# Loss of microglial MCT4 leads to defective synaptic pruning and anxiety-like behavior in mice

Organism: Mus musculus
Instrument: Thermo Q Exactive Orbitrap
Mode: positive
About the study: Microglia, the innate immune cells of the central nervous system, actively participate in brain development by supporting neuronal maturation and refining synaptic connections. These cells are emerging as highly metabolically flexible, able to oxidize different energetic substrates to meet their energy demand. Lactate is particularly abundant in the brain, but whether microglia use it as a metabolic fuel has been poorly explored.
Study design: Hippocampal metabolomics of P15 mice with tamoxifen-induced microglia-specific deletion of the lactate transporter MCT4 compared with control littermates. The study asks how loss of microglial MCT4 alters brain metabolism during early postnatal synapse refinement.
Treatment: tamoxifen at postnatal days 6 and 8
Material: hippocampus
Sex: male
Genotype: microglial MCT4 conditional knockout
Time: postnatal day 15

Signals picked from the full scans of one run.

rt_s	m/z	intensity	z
115	412.778	2.6e4	-
115	417.740	1.9e4	-
115	744.590	1.9e4	-
115	804.555	1.3e4	-
115	200.165	1.0e5	-
115	297.243	1.8e4	-
115	226.180	2.7e5	-
115	207.124	5.8e4	-
115	777.562	1.6e4	-
117	520.340	8.2e4	1
117	741.526	1.0e4	-
117	327.272	9.6e3	-
117	281.248	8.7e3	-
117	107.060	6.8e3	-
117	300.290	2.8e5	1
117	372.311	2.5e5	1
117	282.279	9.4e4	1
117	736.576	8.8e4	1
117	335.222	3.5e4	-
117	374.212	2.9e4	-
117	765.526	2.5e4	-
117	90.507	2.1e4	-
117	790.622	1.5e4	-
117	317.211	1.5e4	-
117	706.393	1.3e4	-
117	432.252	1.2e4	-
117	381.330	1.2e4	-
117	356.389	1.1e4	-
117	788.520	1.0e4	-
117	707.541	1.0e4	-
117	794.605	9.6e3	-
117	813.054	8.9e3	-
117	106.053	6.7e3	-
117	110.522	4.1e5	-
117	746.606	6.5e4	-
117	89.617	4.4e4	-
117	760.656	2.6e4	-
117	213.110	2.0e4	-
117	87.399	1.9e4	-
117	414.735	1.6e4	-
117	151.112	1.4e4	-
117	364.358	1.3e4	-
117	111.023	1.3e4	-
117	420.258	1.3e4	-
117	881.515	1.2e4	-
117	357.803	1.1e4	-
117	719.577	1.1e4	-
117	755.541	1.1e4	-
117	795.071	1.1e4	-
117	799.545	1.0e4	-
117	531.328	9.8e3	-
117	720.554	9.3e3	-
117	106.951	9.3e3	-
117	134.045	9.0e3	-
118	214.180	8.5e4	-
118	813.616	3.8e4	1
118	328.721	3.0e4	-
118	99.081	2.9e4	-
118	791.541	1.6e4	-
118	733.613	1.4e4	-
118	90.177	1.3e4	-
118	774.600	1.3e4	-
118	800.551	1.3e4	-
118	311.222	1.2e4	-
118	133.101	9.2e3	-
118	211.132	7.6e3	-
118	760.677	7.4e3	-
118	268.275	7.1e3	-
118	650.403	6.8e3	-
118	125.096	9.8e3	-
118	831.573	9.8e3	-
119	110.522	2.0e5	-
119	84.508	1.2e5	-
119	388.227	4.2e4	-
119	331.248	2.5e4	-
119	760.642	1.6e4	1
119	772.525	7.1e3	-
119	482.324	2.7e4	-
119	284.295	1.2e4	-
119	313.237	1.1e4	-
119	664.346	6.7e3	-
119	401.728	5.2e3	-
120	166.112	1.1e4	-
120	246.152	1.1e5	-
120	163.076	4.7e4	-
120	331.217	1.4e4	-
120	136.022	1.2e4	-
120	360.275	6.2e3	-
120	108.081	4.4e3	-
120	213.142	3.8e3	-
120	261.110	2.7e4	-
120	239.128	2.5e4	-
121	228.196	2.6e5	1
121	104.107	7.2e4	1
121	86.097	2.2e4	-
121	211.170	1.1e4	-
121	728.523	4.5e3	-
121	90.008	3.8e3	-
121	223.064	1.1e5	-
121	854.570	3.5e4	1
